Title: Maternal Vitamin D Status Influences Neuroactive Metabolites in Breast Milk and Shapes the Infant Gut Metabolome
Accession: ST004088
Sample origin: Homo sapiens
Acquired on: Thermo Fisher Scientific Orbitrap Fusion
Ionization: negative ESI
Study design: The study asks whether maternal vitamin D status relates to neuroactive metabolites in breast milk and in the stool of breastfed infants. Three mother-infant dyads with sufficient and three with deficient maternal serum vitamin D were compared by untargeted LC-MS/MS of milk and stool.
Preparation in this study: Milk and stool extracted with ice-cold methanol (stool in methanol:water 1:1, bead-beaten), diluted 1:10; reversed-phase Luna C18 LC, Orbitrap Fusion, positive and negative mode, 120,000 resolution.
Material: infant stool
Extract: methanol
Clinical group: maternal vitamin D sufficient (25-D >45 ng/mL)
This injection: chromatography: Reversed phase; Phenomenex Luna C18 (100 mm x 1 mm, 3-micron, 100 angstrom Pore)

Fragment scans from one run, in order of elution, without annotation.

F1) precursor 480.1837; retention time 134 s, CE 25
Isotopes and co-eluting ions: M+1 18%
113.0353 : 13.2,
179.0461 : 2.8,
196.0729 : 7.8,
202.0436 : 6.3,
202.0788 : 100.0,
202.1012 : 10.3,
202.1077 : 5.1,
214.0835 : 7.0,
258.0292 : 12.9,
348.1305 : 3.2,
462.1748 : 5.4,
480.1848 : 10.9

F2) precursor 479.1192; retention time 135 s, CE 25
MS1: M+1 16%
113.0354 : 2.8,
202.0380 : 2.7,
202.0788 : 100.0,
202.1010 : 9.6,
202.1074 : 4.3,
202.1136 : 2.7,
202.8880 : 2.2,
258.0291 : 18.6,
462.1740 : 2.5

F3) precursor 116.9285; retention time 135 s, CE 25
73.0290 : 18.0,
86.0850 : 1.1,
99.9255 : 51.9,
116.9282 : 100.0

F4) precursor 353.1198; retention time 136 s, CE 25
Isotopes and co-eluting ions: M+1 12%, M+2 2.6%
88.0400 : 2.9,
132.0300 : 33.7,
173.0929 : 3.6,
202.0788 : 100.0,
202.1010 : 9.7,
202.1078 : 4.9,
202.8874 : 3.2

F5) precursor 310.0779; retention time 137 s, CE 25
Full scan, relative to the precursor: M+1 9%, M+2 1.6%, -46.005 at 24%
60.9927 : 3.0,
88.9877 : 36.9,
202.0386 : 3.4,
202.0430 : 2.6,
202.0788 : 100.0,
202.1013 : 8.7,
202.1074 : 4.8,
202.1134 : 3.3,
202.8877 : 4.1

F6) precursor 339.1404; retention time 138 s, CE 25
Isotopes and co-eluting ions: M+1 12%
74.0243 : 2.3,
116.9284 : 4.0,
118.0507 : 31.0,
202.0385 : 3.1,
202.0501 : 8.5,
202.0788 : 100.0,
202.1011 : 10.2,
202.1078 : 3.5,
202.1135 : 3.7,
202.8874 : 3.6

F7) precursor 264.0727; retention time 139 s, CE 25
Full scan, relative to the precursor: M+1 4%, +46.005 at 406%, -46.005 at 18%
150.9392 : 2.5,
201.0705 : 2.0,
202.0788 : 100.0,
202.1010 : 9.0,
202.1076 : 3.6,
202.1135 : 3.3

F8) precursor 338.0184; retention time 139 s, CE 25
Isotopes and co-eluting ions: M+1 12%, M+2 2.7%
116.9282 : 12.6,
118.0509 : 2.5,
202.0788 : 100.0,
202.1011 : 9.6,
202.1075 : 3.9,
202.8867 : 3.2

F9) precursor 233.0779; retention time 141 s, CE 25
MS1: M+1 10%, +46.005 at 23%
143.0460 : 5.3,
202.0788 : 100.0,
202.1010 : 9.1,
202.8870 : 2.0

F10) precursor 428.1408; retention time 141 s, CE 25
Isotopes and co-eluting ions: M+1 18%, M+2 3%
83.0135 : 2.6,
142.0509 : 5.3,
202.0320 : 2.3,
202.0434 : 7.4,
202.0788 : 100.0,
202.1013 : 10.1,
202.1073 : 5.2,
202.8872 : 2.2

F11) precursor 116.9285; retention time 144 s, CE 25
59.0135 : 1.0,
73.0291 : 14.8,
99.0084 : 2.1,
99.9255 : 46.1,
116.9282 : 100.0

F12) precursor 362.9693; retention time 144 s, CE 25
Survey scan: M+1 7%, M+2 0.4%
118.9923 : 6.3,
168.9893 : 18.5,
202.0383 : 3.2,
202.0434 : 2.9,
202.0788 : 100.0,
202.1013 : 9.4,
202.1074 : 5.0,
318.9799 : 15.6

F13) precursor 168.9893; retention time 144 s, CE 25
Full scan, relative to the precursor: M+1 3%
85.8984 : 3.9,
150.9336 : 4.3,
150.9418 : 7.1,
150.9500 : 4.2,
150.9580 : 4.8,
168.9893 : 100.0

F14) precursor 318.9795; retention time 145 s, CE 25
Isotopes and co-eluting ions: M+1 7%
118.9924 : 18.2,
168.9893 : 53.6,
202.0380 : 3.2,
202.0788 : 100.0,
202.1011 : 7.5,
202.1074 : 3.7,
202.1137 : 2.4,
202.8876 : 2.5,
318.9796 : 37.0

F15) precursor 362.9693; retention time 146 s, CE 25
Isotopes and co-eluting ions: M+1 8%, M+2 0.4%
118.9923 : 3.8,
168.9893 : 13.0,
202.0500 : 7.3,
202.0788 : 100.0,
202.1010 : 8.9,
202.1145 : 3.3,
202.8872 : 2.5,
318.9801 : 11.7

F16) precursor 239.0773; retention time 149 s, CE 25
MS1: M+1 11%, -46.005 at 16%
75.0083 : 7.9,
202.0788 : 100.0,
202.1012 : 10.4,
202.8880 : 3.9,
223.0289 : 4.0

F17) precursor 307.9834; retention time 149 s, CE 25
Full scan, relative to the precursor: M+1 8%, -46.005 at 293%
87.0084 : 5.1,
171.9463 : 3.7,
202.0444 : 6.1,
202.0498 : 5.4,
202.0788 : 100.0,
202.1013 : 9.3,
202.1074 : 5.2

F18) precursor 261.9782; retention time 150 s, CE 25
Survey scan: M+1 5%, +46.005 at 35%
141.9356 : 4.4,
143.9513 : 6.2,
158.9384 : 2.3,
171.9464 : 17.7,
187.9411 : 3.9,
202.0500 : 9.4,
202.0788 : 100.0,
202.1010 : 9.1,
202.1076 : 3.4,
202.1136 : 3.1,
202.8884 : 2.1,
261.9782 : 2.3

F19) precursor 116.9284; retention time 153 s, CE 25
73.0291 : 5.8,
99.9255 : 44.9,
116.9282 : 100.0

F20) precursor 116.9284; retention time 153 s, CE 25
73.0290 : 7.8,
99.9255 : 49.1,
100.9256 : 9.1,
116.9282 : 100.0

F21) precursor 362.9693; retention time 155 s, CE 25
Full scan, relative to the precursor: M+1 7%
118.9923 : 4.4,
168.9893 : 13.3,
202.0788 : 100.0,
202.1012 : 9.5,
202.1146 : 3.1,
318.9799 : 7.9

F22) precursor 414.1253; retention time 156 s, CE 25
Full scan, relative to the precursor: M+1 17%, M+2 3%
193.0353 : 6.2,
202.0448 : 2.7,
202.0498 : 9.1,
202.0788 : 100.0,
202.1012 : 10.2,
202.1146 : 2.5,
202.8883 : 3.8

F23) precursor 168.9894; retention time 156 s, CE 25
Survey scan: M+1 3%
64.0778 : 3.4,
86.9501 : 3.7,
104.9570 : 3.3,
168.9893 : 100.0

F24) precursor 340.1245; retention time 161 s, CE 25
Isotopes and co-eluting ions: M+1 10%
119.0347 : 12.6,
202.0499 : 10.0,
202.0788 : 100.0,
202.1012 : 11.6,
202.1142 : 3.7,
202.8871 : 3.0

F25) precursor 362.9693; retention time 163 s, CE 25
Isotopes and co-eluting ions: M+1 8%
118.9924 : 4.4,
168.9893 : 15.8,
202.0788 : 100.0,
202.1013 : 9.3,
202.1137 : 2.7,
202.8888 : 3.4,
318.9800 : 11.1

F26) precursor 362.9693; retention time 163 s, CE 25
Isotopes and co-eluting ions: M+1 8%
118.9923 : 3.4,
168.9893 : 12.3,
202.0499 : 9.9,
202.0788 : 100.0,
202.1010 : 9.6,
202.1138 : 2.4,
202.8886 : 3.9,
318.9800 : 10.5

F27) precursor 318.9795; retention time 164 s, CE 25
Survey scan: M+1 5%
118.9924 : 17.0,
168.9893 : 45.3,
202.0441 : 3.8,
202.0501 : 8.2,
202.0788 : 100.0,
202.1012 : 10.3,
202.1073 : 3.5,
318.9796 : 29.5

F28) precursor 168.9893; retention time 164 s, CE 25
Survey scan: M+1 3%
60.0396 : 3.7,
64.0315 : 4.2,
123.0726 : 4.2,
168.9893 : 100.0

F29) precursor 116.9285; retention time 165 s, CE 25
73.0291 : 6.8,
99.9255 : 48.3,
116.9282 : 100.0

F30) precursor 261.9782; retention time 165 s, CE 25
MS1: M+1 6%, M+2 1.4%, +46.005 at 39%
114.9485 : 2.7,
141.9357 : 6.0,
143.9513 : 6.3,
158.9387 : 2.4,
171.9464 : 26.9,
187.9412 : 5.3,
202.0441 : 4.6,
202.0788 : 100.0,
202.1011 : 11.2,
202.1074 : 4.7,
202.8884 : 2.9

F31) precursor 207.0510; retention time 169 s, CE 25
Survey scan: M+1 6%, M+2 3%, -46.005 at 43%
87.0084 : 9.9,
202.0443 : 6.0,
202.0501 : 4.5,
202.0788 : 100.0,
202.1012 : 9.4,
202.1074 : 5.6,
202.1188 : 2.2,
202.8874 : 2.9

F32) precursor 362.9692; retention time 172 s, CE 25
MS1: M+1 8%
118.9923 : 3.7,
168.9893 : 15.8,
202.0499 : 9.6,
202.0788 : 100.0,
202.1012 : 10.3,
202.1140 : 2.7,
202.8890 : 3.1,
318.9800 : 12.6

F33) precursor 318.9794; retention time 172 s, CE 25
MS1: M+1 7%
118.9923 : 17.1,
168.9893 : 39.6,
202.0788 : 100.0,
202.0960 : 13.4,
202.1007 : 9.4,
202.1139 : 3.5,
318.9797 : 31.4

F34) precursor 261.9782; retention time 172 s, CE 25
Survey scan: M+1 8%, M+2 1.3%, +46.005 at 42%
141.9356 : 5.6,
143.9515 : 5.6,
150.9349 : 2.1,
171.9464 : 20.7,
187.9412 : 6.4,
202.0445 : 5.9,
202.0499 : 7.5,
202.0788 : 100.0,
202.1009 : 9.9

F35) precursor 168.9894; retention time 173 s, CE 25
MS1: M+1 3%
51.9128 : 3.7,
56.1914 : 4.0,
63.3145 : 3.9,
67.4439 : 4.2,
145.1543 : 4.4,
168.9893 : 100.0

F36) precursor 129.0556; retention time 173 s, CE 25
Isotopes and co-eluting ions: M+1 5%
52.2296 : 31.6,
59.1580 : 27.2,
70.9018 : 28.9,
88.3171 : 29.9,
104.5613 : 30.5,
129.0555 : 100.0

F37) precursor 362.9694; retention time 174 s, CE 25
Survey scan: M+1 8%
118.9923 : 4.4,
168.9893 : 14.4,
202.0074 : 2.2,
202.0445 : 4.2,
202.0498 : 9.0,
202.0788 : 100.0,
202.1010 : 9.9,
318.9801 : 9.5

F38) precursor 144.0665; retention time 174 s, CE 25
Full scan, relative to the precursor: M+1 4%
57.9888 : 21.4,
70.9079 : 25.6,
75.0791 : 21.0,
99.9836 : 20.7,
100.0764 : 22.3,
100.9166 : 24.0,
111.1458 : 23.3,
144.0666 : 100.0

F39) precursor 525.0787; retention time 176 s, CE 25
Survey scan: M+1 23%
150.9394 : 2.2,
199.9415 : 4.1,
202.0432 : 3.9,
202.0504 : 6.8,
202.0788 : 100.0,
202.1012 : 11.2,
202.1078 : 4.1,
361.0105 : 2.9

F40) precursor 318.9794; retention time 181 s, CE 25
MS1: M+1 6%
118.9924 : 19.3,
168.9893 : 44.7,
202.0788 : 100.0,
202.1011 : 11.2,
202.1075 : 5.8,
318.9797 : 34.3

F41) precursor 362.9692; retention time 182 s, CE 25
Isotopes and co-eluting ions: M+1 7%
118.9922 : 4.4,
168.9892 : 10.5,
202.0385 : 3.4,
202.0504 : 6.1,
202.0788 : 100.0,
202.1012 : 8.9,
202.1074 : 4.0,
202.1138 : 4.5,
318.9799 : 8.8

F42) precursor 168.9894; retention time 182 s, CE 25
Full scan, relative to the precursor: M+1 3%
51.0726 : 3.4,
65.8888 : 3.7,
126.9820 : 3.7,
132.9547 : 3.7,
159.0281 : 4.1,
168.9893 : 100.0

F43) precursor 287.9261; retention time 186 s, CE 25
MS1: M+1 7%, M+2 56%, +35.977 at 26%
125.8729 : 5.1,
148.9095 : 2.2,
183.8783 : 2.5,
202.0788 : 100.0,
202.1012 : 11.5,
202.1138 : 3.1,
202.8875 : 3.5,
251.9498 : 2.9

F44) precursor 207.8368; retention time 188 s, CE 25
125.8730 : 9.3,
127.8700 : 18.0,
150.9323 : 2.5,
150.9398 : 2.9,
162.8391 : 6.9,
163.8468 : 3.5,
202.0384 : 4.8,
202.0788 : 100.0,
202.1010 : 8.5,
202.1075 : 4.4,
202.1133 : 3.2

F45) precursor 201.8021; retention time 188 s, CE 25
60.0724 : 10.9,
96.9597 : 60.8,
144.1402 : 10.7,
150.9345 : 15.1,
150.9402 : 13.4,
164.8361 : 100.0,
166.8330 : 25.6,
201.8020 : 46.4

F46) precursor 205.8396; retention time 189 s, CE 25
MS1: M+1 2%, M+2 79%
125.8729 : 25.3,
160.8421 : 6.2,
161.8501 : 3.1,
202.0500 : 9.8,
202.0788 : 100.0,
202.1009 : 8.7,
202.1142 : 2.3

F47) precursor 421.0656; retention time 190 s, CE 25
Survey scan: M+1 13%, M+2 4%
96.9599 : 2.2,
202.0500 : 10.0,
202.0788 : 100.0,
202.1010 : 9.8,
202.1143 : 3.2

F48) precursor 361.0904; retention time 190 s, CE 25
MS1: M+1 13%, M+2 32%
202.0788 : 100.0,
202.1012 : 11.5,
202.1140 : 2.4,
202.8875 : 2.6

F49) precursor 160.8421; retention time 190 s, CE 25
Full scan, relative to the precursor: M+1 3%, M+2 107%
85.0293 : 21.9,
116.9324 : 17.8,
150.9316 : 20.5,
150.9391 : 36.7,
150.9477 : 23.9,
150.9551 : 21.3,
160.8419 : 100.0

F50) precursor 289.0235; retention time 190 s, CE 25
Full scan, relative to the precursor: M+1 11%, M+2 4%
96.9598 : 5.2,
198.9921 : 2.7,
201.0711 : 2.2,
202.0384 : 3.1,
202.0500 : 7.6,
202.0788 : 100.0,
202.1009 : 8.0,
202.1075 : 4.3,
202.1136 : 2.2,
202.8867 : 2.8,
289.0237 : 9.4

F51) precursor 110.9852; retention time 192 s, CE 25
78.9586 : 100.0,
110.9850 : 8.1

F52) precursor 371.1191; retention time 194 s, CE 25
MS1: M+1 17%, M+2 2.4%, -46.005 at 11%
202.0380 : 3.3,
202.0423 : 2.7,
202.0502 : 7.1,
202.0788 : 100.0,
202.1012 : 9.4,
202.1078 : 4.2,
202.1134 : 3.6,
202.8868 : 2.5,
221.0667 : 4.3

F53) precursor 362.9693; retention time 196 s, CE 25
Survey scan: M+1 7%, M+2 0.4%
118.9922 : 5.9,
168.9893 : 17.9,
201.0709 : 2.1,
202.0433 : 4.4,
202.0788 : 100.0,
202.1011 : 9.4,
202.1079 : 4.8,
202.8867 : 2.3,
318.9799 : 15.4

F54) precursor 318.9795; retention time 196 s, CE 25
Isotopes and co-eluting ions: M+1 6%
118.9923 : 19.1,
150.9378 : 2.2,
168.9893 : 49.9,
202.0788 : 100.0,
202.1008 : 10.0,
202.1074 : 4.0,
202.1142 : 4.0,
318.9798 : 34.3

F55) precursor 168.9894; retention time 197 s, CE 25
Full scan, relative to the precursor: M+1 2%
51.9729 : 3.2,
54.4619 : 3.0,
56.9662 : 3.3,
61.3268 : 3.0,
71.1726 : 3.1,
71.8257 : 3.9,
94.3091 : 3.5,
108.7589 : 4.2,
114.4797 : 3.2,
168.9893 : 100.0

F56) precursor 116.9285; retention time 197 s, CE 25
73.0291 : 12.9,
99.0085 : 1.3,
99.9255 : 50.2,
116.9282 : 100.0

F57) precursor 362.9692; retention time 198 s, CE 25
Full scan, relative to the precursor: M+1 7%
118.9922 : 3.9,
168.9893 : 11.7,
202.0500 : 8.6,
202.0788 : 100.0,
202.1011 : 9.6,
202.1074 : 3.6,
202.1142 : 3.6,
318.9800 : 8.4

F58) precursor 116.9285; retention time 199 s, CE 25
73.0291 : 12.6,
99.9255 : 52.6,
100.9256 : 10.3,
116.9282 : 100.0

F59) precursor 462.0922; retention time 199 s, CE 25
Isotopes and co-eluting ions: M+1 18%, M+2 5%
202.0381 : 3.9,
202.0413 : 2.5,
202.0500 : 8.0,
202.0788 : 100.0,
202.1012 : 11.1,
202.1073 : 3.8,
202.1136 : 3.9,
202.8877 : 4.9

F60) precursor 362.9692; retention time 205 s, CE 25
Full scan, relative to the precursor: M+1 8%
118.9924 : 4.7,
168.9893 : 16.5,
202.0432 : 4.4,
202.0788 : 100.0,
202.1010 : 9.2,
202.1079 : 3.5,
202.1131 : 2.5,
318.9799 : 13.6

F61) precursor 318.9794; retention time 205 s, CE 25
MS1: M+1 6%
118.9924 : 16.6,
168.9893 : 40.9,
202.0504 : 6.2,
202.0788 : 100.0,
202.1012 : 10.3,
202.1078 : 4.2,
202.8883 : 3.2,
318.9795 : 32.4

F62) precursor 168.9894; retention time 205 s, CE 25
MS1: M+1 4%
74.0141 : 3.8,
95.9409 : 3.8,
150.9120 : 4.0,
150.9268 : 4.7,
150.9357 : 7.8,
150.9432 : 4.3,
168.9893 : 100.0

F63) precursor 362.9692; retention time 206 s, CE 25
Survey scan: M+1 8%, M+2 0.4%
118.9923 : 2.9,
168.9893 : 13.5,
202.0501 : 8.2,
202.0788 : 100.0,
202.1012 : 11.6,
202.1074 : 3.4,
202.1137 : 3.1,
202.8889 : 2.7,
318.9799 : 8.6

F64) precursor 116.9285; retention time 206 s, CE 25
73.0291 : 13.2,
99.0084 : 1.4,
99.9255 : 46.6,
116.9282 : 100.0

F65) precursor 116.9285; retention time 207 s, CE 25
59.0135 : 1.6,
73.0291 : 12.8,
75.0359 : 1.2,
94.9172 : 1.1,
99.0085 : 1.5,
99.9255 : 46.3,
100.9256 : 10.3,
116.9282 : 100.0

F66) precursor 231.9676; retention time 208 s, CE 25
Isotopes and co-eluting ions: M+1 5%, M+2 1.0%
101.9406 : 6.3,
145.9305 : 6.6,
150.9371 : 2.6,
158.9749 : 3.5,
160.9541 : 2.0,
201.0710 : 2.5,
202.0440 : 4.7,
202.0788 : 100.0,
202.1013 : 11.1,
202.1072 : 5.0,
202.1201 : 2.5

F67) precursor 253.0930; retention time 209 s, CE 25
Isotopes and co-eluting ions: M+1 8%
89.0240 : 8.6,
202.0387 : 2.7,
202.0431 : 4.0,
202.0788 : 100.0,
202.1011 : 8.5,
202.1077 : 4.0,
202.1134 : 3.9,
202.8869 : 2.4

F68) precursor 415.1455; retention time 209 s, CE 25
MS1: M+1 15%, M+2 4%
88.9876 : 3.6,
89.0241 : 37.2,
202.0500 : 7.3,
202.0788 : 100.0,
202.1011 : 10.0,
202.1139 : 2.2

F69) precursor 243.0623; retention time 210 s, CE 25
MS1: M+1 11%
150.9381 : 2.1,
153.0304 : 9.8,
155.9521 : 4.4,
173.9626 : 8.8,
202.0500 : 9.1,
202.0788 : 100.0,
202.1011 : 10.2,
202.1139 : 2.9

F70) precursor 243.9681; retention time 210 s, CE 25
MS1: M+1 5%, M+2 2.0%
99.9255 : 3.7,
150.9367 : 2.4,
153.0306 : 7.7,
155.9519 : 15.4,
173.9625 : 18.9,
201.0710 : 2.4,
202.0446 : 5.1,
202.0498 : 7.9,
202.0788 : 100.0,
202.1011 : 11.3

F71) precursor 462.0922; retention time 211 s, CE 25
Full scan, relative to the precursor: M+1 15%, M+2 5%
96.9599 : 6.1,
142.0510 : 1.2,
202.0435 : 4.8,
202.0788 : 57.4,
202.1013 : 5.3,
202.1074 : 2.2,
241.0025 : 1.5,
259.0130 : 11.0,
462.0922 : 100.0

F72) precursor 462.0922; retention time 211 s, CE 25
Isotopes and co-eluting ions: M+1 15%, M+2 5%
96.9599 : 8.9,
142.0505 : 2.3,
202.0441 : 6.6,
202.0500 : 6.7,
202.0788 : 100.0,
202.1010 : 8.7,
202.1075 : 4.7,
202.1197 : 2.2,
202.8873 : 3.3,
259.0130 : 9.8,
462.0923 : 80.6

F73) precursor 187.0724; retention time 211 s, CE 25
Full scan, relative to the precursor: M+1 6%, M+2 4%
58.0294 : 27.5,
125.0720 : 43.0,
125.0968 : 100.0,
127.0512 : 54.1,
145.0618 : 71.8,
150.9363 : 31.3,
150.9439 : 30.7,
150.9519 : 27.9,
169.0614 : 25.1,
178.0756 : 26.5,
181.1394 : 26.4,
187.0726 : 62.8

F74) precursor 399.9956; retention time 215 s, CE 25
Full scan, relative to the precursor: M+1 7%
187.9778 : 3.6,
202.0502 : 8.0,
202.0788 : 100.0,
202.1011 : 10.4,
202.1140 : 2.3,
231.9676 : 13.5
